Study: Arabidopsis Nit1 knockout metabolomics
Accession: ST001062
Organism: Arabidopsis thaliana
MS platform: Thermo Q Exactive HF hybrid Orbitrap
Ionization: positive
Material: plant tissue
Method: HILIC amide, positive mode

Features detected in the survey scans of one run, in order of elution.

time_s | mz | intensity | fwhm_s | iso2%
74 | 145.1213 | 1.6e6 | 2 | -
74 | 75.0264 | 1.4e6 | 3 | -
74 | 61.0109 | 5.1e6 | 3 | -
74 | 149.0743 | 2.0e6 | 2 | -
74 | 130.0501 | 1.5e6 | 37 | -
75 | 495.1766 | 1.3e6 | 3 | -
75 | 482.1924 | 9.5e5 | 2 | -
75 | 593.4421 | 8.9e5 | 2 | -
75 | 320.1426 | 2.3e6 | 2 | -
75 | 217.0892 | 6.2e5 | 3 | -
76 | 465.1662 | 2.4e6 | 3 | -
76 | 158.0602 | 1.8e6 | 2 | -
76 | 131.0687 | 1.6e6 | 2 | -
76 | 135.1016 | 9.9e5 | 2 | -
76 | 152.1283 | 8.4e5 | 2 | -
76 | 188.0709 | 1.3e6 | 2 | -
76 | 250.1554 | 9.7e5 | 2 | -
76 | 206.0949 | 9.6e5 | 2 | -
76 | 243.0535 | 8.3e5 | 2 | -
76 | 797.5183 | 7.9e5 | 1 | -
76 | 813.4910 | 6.7e5 | 1 | -
76 | 554.1778 | 6.1e5 | 2 | -
77 | 266.1730 | 2.5e6 | 2 | -
77 | 334.1047 | 2.5e6 | 3 | -
77 | 512.1557 | 2.1e6 | 2 | -
77 | 380.1102 | 1.7e6 | 2 | -
77 | 180.1749 | 1.3e6 | 2 | -
77 | 613.4835 | 1.3e6 | 2 | -
77 | 435.1557 | 1.1e6 | 3 | -
77 | 335.2584 | 9.2e5 | 2 | -
77 | 615.9573 | 6.4e5 | 2 | -
77 | 163.1483 | 5.8e5 | 2 | -
77 | 289.2485 | 1.1e6 | 2 | -
77 | 61.0464 | 1.1e6 | 2 | -
77 | 282.1471 | 1.0e6 | 3 | -
77 | 208.1699 | 9.8e5 | 2 | -
77 | 61.0474 | 8.0e5 | 2 | -
77 | 225.1853 | 7.6e5 | 2 | -
77 | 245.1753 | 5.9e5 | 2 | -
77 | 487.3752 | 5.8e5 | 2 | -
77 | 585.4521 | 4.7e6 | 2 | 11
77 | 637.4695 | 1.2e6 | 2 | -
77 | 138.0552 | 8.9e5 | 2 | -
77 | 601.4404 | 8.4e5 | 2 | -
77 | 84.9459 | 8.0e5 | 2 | -
77 | 307.2273 | 6.0e5 | 2 | -
77 | 214.0780 | 5.8e5 | 3 | -
77 | 166.0501 | 5.6e5 | 2 | -
78 | 785.4609 | 2.2e6 | 2 | 15
78 | 769.4870 | 2.2e6 | 3 | 15
78 | 239.0818 | 1.7e6 | 2 | -
78 | 74.0602 | 1.3e6 | 2 | -
78 | 259.1479 | 1.2e6 | 2 | -
78 | 191.0818 | 3.9e6 | 2 | -
78 | 227.1759 | 2.1e6 | 2 | -
78 | 364.1153 | 1.4e6 | 2 | -
78 | 659.4825 | 1.3e6 | 2 | -
78 | 92.0371 | 1.3e6 | 2 | -
78 | 218.1213 | 1.1e6 | 3 | -
78 | 306.1916 | 1.0e6 | 1 | -
78 | 172.0971 | 5.6e5 | 3 | -
79 | 102.1280 | 3.4e6 | 2 | -
79 | 542.1665 | 2.2e6 | 2 | -
79 | 681.4952 | 8.3e5 | 2 | -
79 | 559.1935 | 7.9e5 | 2 | -
79 | 645.4672 | 6.1e5 | 2 | -
79 | 252.1574 | 8.3e5 | 2 | -
80 | 436.1728 | 2.3e6 | 2 | 9
80 | 383.0977 | 3.6e6 | 2 | -
80 | 405.0795 | 2.5e6 | 2 | -
80 | 100.0289 | 1.8e6 | 2 | -
80 | 209.1175 | 1.3e6 | 2 | -
80 | 100.0310 | 1.0e6 | 2 | -
80 | 554.1775 | 6.2e5 | 2 | -
80 | 428.1555 | 5.9e5 | 2 | -
81 | 378.1300 | 4.8e6 | 2 | -
81 | 304.0829 | 1.1e6 | 2 | -
81 | 361.1036 | 9.4e5 | 3 | -
81 | 450.2702 | 7.9e5 | 2 | -
81 | 102.0551 | 5.9e5 | 6 | -
81 | 132.0479 | 5.7e5 | 2 | -
81 | 406.1624 | 3.3e6 | 2 | -
81 | 135.0476 | 2.8e6 | 2 | -
81 | 250.0933 | 1.0e6 | 2 | -
81 | 217.1074 | 8.7e5 | 1 | -
81 | 305.0904 | 6.8e5 | 2 | -
81 | 71.0493 | 5.5e5 | 2 | -
82 | 237.0873 | 3.3e6 | 2 | -
82 | 380.1611 | 3.2e6 | 2 | -
82 | 184.1335 | 2.9e6 | 2 | -
82 | 453.3695 | 2.7e6 | 2 | -
82 | 512.2035 | 2.3e6 | 1 | -
82 | 202.1440 | 2.3e6 | 2 | -
82 | 219.0767 | 1.7e6 | 2 | -
82 | 518.2881 | 1.6e6 | 2 | -
82 | 218.1212 | 1.4e6 | 2 | -
82 | 222.0984 | 1.3e6 | 4 | -
82 | 289.1340 | 1.3e6 | 1 | -
82 | 245.1387 | 1.1e6 | 2 | -
82 | 334.0924 | 1.1e6 | 3 | -
82 | 496.1804 | 9.0e5 | 2 | -
82 | 165.1125 | 5.9e5 | 1 | -
82 | 318.0977 | 5.4e5 | 2 | -
82 | 482.1929 | 4.1e6 | 2 | -
82 | 142.1228 | 4.0e6 | 2 | -
82 | 419.2195 | 4.0e6 | 2 | -
82 | 180.0691 | 3.8e6 | 1 | -
82 | 124.1123 | 2.0e6 | 2 | -
82 | 118.0653 | 1.9e6 | 4 | -
82 | 153.0912 | 1.6e6 | 2 | -
82 | 152.1072 | 1.3e6 | 2 | -
82 | 125.0963 | 1.1e6 | 2 | -
82 | 468.1770 | 9.1e5 | 2 | -
82 | 107.0857 | 8.8e5 | 2 | -
82 | 96.0445 | 6.8e5 | 1 | -
82 | 331.0929 | 6.5e5 | 1 | -
82 | 210.1101 | 6.2e5 | 2 | -
82 | 102.1280 | 4.5e6 | 4 | -
82 | 80.7792 | 3.2e6 | 1 | -
82 | 328.0795 | 1.6e6 | 1 | -
82 | 76.5226 | 1.6e6 | 1 | -
82 | 137.0599 | 1.1e6 | 3 | -
82 | 550.6296 | 1.0e6 | 2 | -
82 | 436.2454 | 9.7e5 | 2 | -
82 | 333.1335 | 9.0e5 | 2 | -
82 | 182.0815 | 8.3e5 | 2 | -
82 | 316.2124 | 6.5e5 | 2 | -
82 | 214.1021 | 5.7e5 | 3 | -
83 | 97.0398 | 5.1e6 | 2 | -
83 | 86.0602 | 3.1e6 | 2 | -
83 | 335.1004 | 2.9e6 | 2 | -
83 | 156.1021 | 2.7e6 | 2 | -
83 | 320.1398 | 1.9e6 | 2 | -
83 | 174.1127 | 1.5e6 | 2 | -
83 | 84.0252 | 1.3e6 | 4 | -
83 | 84.0268 | 9.1e5 | 2 | -
83 | 128.1072 | 8.6e5 | 2 | -
83 | 88.2817 | 8.4e5 | 2 | -
83 | 219.0589 | 8.4e5 | 2 | -
83 | 364.1144 | 7.5e5 | 2 | -
83 | 139.0755 | 6.2e5 | 3 | -
83 | 88.2834 | 5.6e5 | 3 | -
83 | 144.9824 | 3.9e6 | 2 | -
83 | 358.0900 | 2.8e6 | 2 | -
83 | 381.1661 | 2.2e6 | 2 | -
83 | 148.0251 | 2.2e6 | 2 | -
83 | 688.2360 | 2.1e6 | 1 | -
83 | 321.1485 | 1.6e6 | 2 | -
83 | 60.0447 | 1.3e6 | 2 | -
83 | 191.0855 | 1.0e6 | 2 | -
83 | 230.1404 | 7.5e5 | 8 | -
83 | 720.5546 | 5.6e5 | 5 | -
83 | 516.2781 | 5.5e5 | 2 | -
84 | 358.2228 | 1.5e6 | 2 | -
84 | 194.0672 | 1.5e6 | 2 | -
84 | 101.0793 | 1.3e6 | 3 | -
84 | 122.0966 | 8.3e5 | 37 | -
84 | 104.0708 | 6.4e5 | 2 | -
84 | 579.5354 | 5.8e5 | 7 | -
84 | 386.1087 | 3.1e6 | 2 | -
84 | 162.0585 | 2.6e6 | 2 | -
84 | 631.1432 | 1.3e6 | 4 | 11
84 | 540.1800 | 8.6e5 | 2 | -
84 | 539.1729 | 8.1e5 | 2 | -
84 | 118.0864 | 6.1e5 | 6 | -
84 | 176.0743 | 5.8e5 | 3 | -
84 | 151.0967 | 5.7e5 | 5 | -
84 | 720.2472 | 5.6e5 | 2 | -
84 | 510.1699 | 5.6e5 | 2 | -
85 | 133.0861 | 9.1e5 | 2 | -
85 | 615.1694 | 6.7e5 | 4 | -
85 | 214.0778 | 6.6e5 | 6 | -
85 | 89.0598 | 6.1e5 | 2 | -
85 | 177.1123 | 5.5e5 | 2 | -
85 | 356.3529 | 4.4e6 | 2 | -
85 | 88.0759 | 3.3e6 | 3 | -
85 | 207.0655 | 2.4e6 | 6 | -
85 | 668.2150 | 2.0e6 | 2 | -
85 | 593.1873 | 1.8e6 | 3 | 6
85 | 189.0484 | 1.1e6 | 2 | -
85 | 214.0852 | 9.3e5 | 3 | -
85 | 63.9070 | 8.8e5 | 3 | -
86 | 374.1450 | 5.1e6 | 4 | 3
86 | 377.1573 | 2.9e6 | 3 | -
86 | 632.2380 | 1.1e6 | 2 | -
86 | 279.0866 | 6.8e5 | 4 | -
86 | 283.1755 | 1.5e6 | 3 | -
87 | 636.1890 | 1.3e6 | 2 | 62
87 | 634.1922 | 7.7e5 | 2 | -
87 | 600.2126 | 9.2e5 | 3 | 44
87 | 598.2154 | 8.2e5 | 3 | -
87 | 360.3629 | 6.9e5 | 3 | -
88 | 368.4256 | 1.0e6 | 2 | -
88 | 344.2284 | 4.9e6 | 3 | 3
88 | 418.3451 | 8.4e5 | 3 | 30
88 | 72.0445 | 8.1e5 | 2 | -
88 | 89.0599 | 2.6e6 | 2 | -
88 | 441.1773 | 2.1e6 | 3 | -
88 | 266.1502 | 1.7e6 | 5 | -
88 | 279.1378 | 1.5e6 | 3 | -
88 | 133.0861 | 1.4e6 | 3 | -
88 | 332.3316 | 1.3e6 | 3 | -
88 | 189.0526 | 1.2e6 | 2 | -
88 | 380.2851 | 9.5e5 | 2 | 44
88 | 173.0786 | 9.4e5 | 3 | -
88 | 149.0745 | 9.3e5 | 4 | -
88 | 608.1577 | 8.2e5 | 2 | 59
88 | 389.2581 | 5.7e5 | 4 | -
88 | 606.1601 | 5.6e5 | 2 | -
89 | 207.0767 | 5.1e6 | 4 | -
89 | 162.0551 | 2.7e6 | 4 | -
89 | 222.0899 | 1.4e6 | 4 | -
89 | 479.1333 | 1.1e6 | 3 | -
89 | 572.1811 | 6.5e5 | 2 | -
89 | 570.1844 | 5.5e5 | 3 | -
90 | 388.2546 | 3.2e6 | 4 | -
90 | 400.1067 | 1.8e6 | 7 | -
90 | 433.1488 | 1.8e6 | 4 | -
90 | 340.3578 | 8.5e5 | 2 | -
90 | 161.0472 | 5.9e5 | 3 | -
90 | 520.3750 | 5.9e5 | 2 | -
90 | 130.0864 | 8.0e5 | 4 | -
91 | 194.0307 | 2.4e6 | 3 | 10
91 | 192.0792 | 1.0e6 | 4 | -
91 | 118.0653 | 1.9e6 | 5 | -
91 | 298.3474 | 1.6e6 | 2 | -
91 | 403.1381 | 1.2e6 | 3 | -
91 | 312.3629 | 1.0e6 | 2 | -
91 | 128.0496 | 1.0e6 | 4 | -
92 | 316.2770 | 3.0e6 | 2 | 31
92 | 432.2808 | 2.0e6 | 4 | -
92 | 760.5131 | 1.2e6 | 9 | -
92 | 236.1396 | 9.0e5 | 3 | -
92 | 614.1919 | 7.0e5 | 2 | 50
92 | 612.1944 | 6.8e5 | 2 | -
92 | 118.0864 | 1.1e6 | 3 | -
93 | 312.3265 | 2.5e6 | 2 | -
93 | 476.3072 | 9.2e5 | 4 | -
93 | 88.0758 | 3.8e6 | 6 | -
93 | 284.3315 | 2.8e6 | 2 | -
93 | 298.3109 | 2.0e6 | 3 | -
94 | 209.0925 | 6.5e5 | 4 | -
94 | 288.2456 | 1.2e6 | 3 | -
95 | 304.3003 | 1.1e6 | 5 | -
95 | 491.3884 | 2.1e6 | 2 | -
95 | 265.1949 | 1.2e6 | 3 | -
95 | 242.1189 | 9.8e5 | 3 | -
95 | 258.0929 | 9.0e5 | 3 | -
95 | 122.0714 | 6.9e5 | 2 | -
96 | 543.5102 | 2.3e6 | 2 | -
96 | 68.0631 | 1.4e6 | 3 | -
96 | 68.0643 | 8.9e5 | 3 | -
96 | 270.2796 | 1.7e6 | 2 | 45
96 | 189.0946 | 7.3e5 | 3 | -
96 | 340.3215 | 6.3e5 | 3 | -
97 | 195.1230 | 3.4e6 | 4 | -
97 | 330.2562 | 1.7e6 | 3 | 30
97 | 102.0374 | 1.2e6 | 2 | -
97 | 174.1127 | 8.5e5 | 3 | -
97 | 189.0761 | 6.7e5 | 5 | -
97 | 520.3333 | 5.6e5 | 4 | -
97 | 211.0581 | 5.6e5 | 5 | -
97 | 206.1026 | 1.9e6 | 6 | -
97 | 571.4728 | 1.8e6 | 3 | -
97 | 218.1213 | 1.1e6 | 4 | -
97 | 349.1036 | 9.6e5 | 3 | -
97 | 227.0319 | 9.3e5 | 5 | -
97 | 573.4887 | 9.1e5 | 9 | -
97 | 762.5280 | 7.9e5 | 5 | -
97 | 761.5166 | 7.7e5 | 9 | -
97 | 362.3188 | 7.0e5 | 2 | -
99 | 306.0976 | 4.1e6 | 4 | 1
99 | 219.0589 | 2.9e6 | 4 | 5
99 | 538.1650 | 1.9e6 | 6 | -
99 | 312.2900 | 1.7e6 | 2 | -
99 | 344.0536 | 1.4e6 | 4 | -
99 | 121.0397 | 1.1e6 | 1 | -
99 | 419.0679 | 9.4e5 | 4 | 12
99 | 403.0939 | 7.2e5 | 4 | -
100 | 130.0653 | 1.6e6 | 5 | -
100 | 121.9663 | 1.5e6 | 1 | -
100 | 104.0707 | 1.2e6 | 4 | -
100 | 239.1492 | 8.9e5 | 4 | -
101 | 103.9557 | 5.1e6 | 2 | -
101 | 121.9663 | 3.8e6 | 2 | -
101 | 105.9539 | 2.1e6 | 3 | -
101 | 123.9645 | 1.6e6 | 2 | -
101 | 131.9619 | 8.4e5 | 2 | -
101 | 233.9150 | 5.7e5 | 2 | -
101 | 214.0804 | 5.7e5 | 5 | -
101 | 187.1444 | 6.2e5 | 3 | -
102 | 258.2795 | 4.0e6 | 3 | -
103 | 336.1081 | 4.2e6 | 3 | -
103 | 353.1348 | 2.4e6 | 4 | -
103 | 61.0399 | 1.1e6 | 22 | -
103 | 374.0641 | 9.6e5 | 3 | -
103 | 370.0960 | 4.1e6 | 3 | 4
103 | 88.0758 | 3.8e6 | 4 | -
103 | 582.9839 | 1.1e6 | 3 | 74
103 | 408.0520 | 8.1e5 | 3 | -
103 | 163.0901 | 6.8e5 | 3 | -
103 | 300.2021 | 6.5e5 | 3 | -
103 | 392.0779 | 6.3e5 | 3 | -
103 | 160.0759 | 5.7e5 | 5 | -
103 | 580.9870 | 5.4e5 | 3 | -
104 | 399.1514 | 1.1e6 | 4 | -
105 | 229.0378 | 6.2e5 | 5 | -
106 | 238.0997 | 4.1e6 | 3 | 32
106 | 88.0759 | 3.6e6 | 2 | -
106 | 146.0604 | 2.0e6 | 5 | -
106 | 61.0400 | 1.0e6 | 4 | -
106 | 176.0709 | 9.5e5 | 4 | -
106 | 259.0484 | 9.3e5 | 3 | 8
106 | 213.0639 | 9.0e5 | 4 | -
107 | 508.1544 | 1.7e6 | 6 | -
107 | 360.0486 | 1.4e6 | 4 | 5
107 | 92.0371 | 1.2e6 | 3 | -
107 | 335.1606 | 9.1e5 | 10 | -
107 | 243.0744 | 8.0e5 | 4 | -
107 | 510.1699 | 7.3e5 | 3 | -
107 | 401.1383 | 1.6e6 | 5 | 5
108 | 75.0554 | 5.4e5 | 4 | -
109 | 163.1331 | 2.2e6 | 117 | -
109 | 141.0006 | 1.6e6 | 8 | -
109 | 87.0555 | 7.2e5 | 2 | -
109 | 214.1019 | 5.4e5 | 10 | -
109 | 480.1594 | 5.4e5 | 8 | -
110 | 220.1369 | 2.2e6 | 5 | 5
110 | 124.0871 | 7.2e5 | 24 | -
111 | 88.0759 | 3.7e6 | 8 | -
111 | 116.0708 | 3.0e6 | 2 | -
111 | 342.1046 | 2.9e6 | 4 | 9
111 | 189.0947 | 1.6e6 | 3 | 3
111 | 575.1768 | 1.4e6 | 4 | 8
111 | 92.0371 | 1.1e6 | 3 | -
111 | 364.0865 | 5.7e5 | 4 | -
111 | 61.0400 | 1.1e6 | 7 | -
112 | 494.9750 | 4.8e6 | 2 | 15
112 | 455.0044 | 2.9e6 | 3 | 47
112 | 453.0074 | 2.2e6 | 3 | -
112 | 130.0501 | 1.3e6 | 4 | -
113 | 118.0653 | 1.8e6 | 15 | -
114 | 200.2012 | 1.7e6 | 3 | -
114 | 116.0708 | 1.6e6 | 4 | -
114 | 214.1021 | 5.9e5 | 9 | -
114 | 387.2020 | 6.9e5 | 5 | -
114 | 258.2433 | 5.8e5 | 3 | -
115 | 130.0501 | 1.1e6 | 2 | -
115 | 131.0527 | 1.7e6 | 2 | -
116 | 88.0759 | 3.5e6 | 2 | -
116 | 137.0633 | 2.3e6 | 3 | 5
116 | 228.2690 | 2.1e6 | 4 | -
117 | 216.1961 | 2.9e6 | 3 | -
117 | 130.0501 | 1.2e6 | 2 | -
117 | 349.0756 | 3.0e6 | 4 | 8
117 | 278.1505 | 8.5e5 | 5 | -
117 | 125.0712 | 6.5e5 | 10 | -
118 | 344.2127 | 4.0e6 | 3 | 3
118 | 253.0645 | 3.9e6 | 4 | 4
118 | 122.0966 | 2.5e6 | 3 | -
118 | 365.0496 | 2.3e6 | 4 | 14
118 | 103.0578 | 1.4e6 | 5 | -
118 | 131.0527 | 4.5e6 | 4 | 4
118 | 327.0936 | 8.0e5 | 5 | -
119 | 235.1808 | 3.9e6 | 3 | -
119 | 168.0658 | 3.5e6 | 18 | -
119 | 150.0552 | 9.6e5 | 17 | -
119 | 303.1344 | 1.1e6 | 4 | -
119 | 404.1920 | 6.9e5 | 5 | -
120 | 384.1329 | 1.1e6 | 4 | -
120 | 203.0917 | 6.3e5 | 5 | -
120 | 116.0708 | 2.0e6 | 6 | -
121 | 180.1021 | 4.7e6 | 3 | -
121 | 200.2375 | 1.3e6 | 3 | -
121 | 120.0809 | 8.2e5 | 3 | -
122 | 146.9805 | 3.5e6 | 11 | -
122 | 144.1749 | 1.0e6 | 3 | -
122 | 809.3064 | 5.8e5 | 8 | -
122 | 219.0590 | 5.4e5 | 4 | -
122 | 88.0758 | 3.4e6 | 2 | -
122 | 99.0918 | 1.0e6 | 3 | -
123 | 91.0544 | 1.5e6 | 3 | -
123 | 386.2232 | 1.3e6 | 3 | -
123 | 370.0959 | 9.8e5 | 4 | -
124 | 457.1111 | 4.6e6 | 5 | 9
124 | 257.1022 | 3.6e6 | 5 | -
124 | 464.2131 | 3.4e6 | 5 | 5
124 | 118.0653 | 3.4e6 | 6 | -
124 | 147.0442 | 1.9e6 | 4 | -
124 | 179.0740 | 1.6e6 | 3 | -
124 | 130.0500 | 1.5e6 | 7 | -
124 | 109.0432 | 1.4e6 | 5 | -
124 | 535.1816 | 1.4e6 | 8 | -
124 | 161.0632 | 1.3e6 | 4 | -
124 | 206.1213 | 9.7e5 | 5 | -
124 | 109.0456 | 8.7e5 | 4 | -
124 | 419.1551 | 8.2e5 | 4 | -
124 | 179.0703 | 5.9e5 | 5 | -
124 | 137.0599 | 1.5e6 | 8 | -
124 | 808.3032 | 1.3e6 | 8 | -
